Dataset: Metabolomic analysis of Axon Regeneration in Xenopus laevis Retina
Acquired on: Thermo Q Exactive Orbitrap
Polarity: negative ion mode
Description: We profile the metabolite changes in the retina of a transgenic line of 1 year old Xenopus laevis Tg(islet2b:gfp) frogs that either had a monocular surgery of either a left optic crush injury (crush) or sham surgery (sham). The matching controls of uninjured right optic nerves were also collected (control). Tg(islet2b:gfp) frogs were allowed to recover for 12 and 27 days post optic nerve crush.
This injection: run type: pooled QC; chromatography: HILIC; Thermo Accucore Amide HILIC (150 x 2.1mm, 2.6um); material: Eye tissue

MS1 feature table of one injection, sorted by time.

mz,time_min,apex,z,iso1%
256.822,13.45,3.9e3,-,-
196.946,13.45,3.5e3,-,-
179.841,13.45,3.0e3,-,-
174.955,13.45,2.8e3,-,-
168.912,13.45,2.8e3,-,-
162.902,13.45,2.7e3,-,-
384.936,13.45,2.0e3,-,-
135.075,13.45,1.9e3,-,-
126.880,13.45,1.8e3,-,-
398.951,13.45,1.6e3,-,-
260.816,13.45,1.3e3,-,-
409.656,13.45,1.2e3,-,-
223.798,13.45,1.2e3,-,-
263.115,13.45,1.1e3,-,-
142.974,13.45,1.1e3,-,-
154.898,13.45,1.0e3,-,-
188.861,13.45,9.0e2,-,-
480.954,13.45,8.8e2,-,-
210.842,13.45,7.0e2,-,-
634.859,13.45,6.7e2,-,-
259.816,13.48,1.8e4,-,-
158.846,13.48,1.8e4,-,-
439.685,13.48,1.4e4,1,4
196.811,13.48,1.3e4,-,-
286.081,13.48,9.2e3,-,-
443.679,13.48,9.0e3,-,-
136.861,13.48,8.8e3,-,-
166.832,13.48,8.7e3,-,-
223.849,13.48,7.8e3,-,-
437.688,13.48,6.7e3,-,-
135.970,13.48,6.1e3,-,-
189.858,13.48,5.8e3,-,-
170.870,13.48,5.5e3,-,-
91.003,13.48,4.2e3,-,-
155.873,13.48,4.0e3,-,-
172.867,13.48,3.9e3,-,-
124.006,13.48,3.8e3,-,-
253.827,13.48,3.5e3,-,-
180.899,13.48,3.2e3,-,-
179.902,13.48,2.9e3,-,-
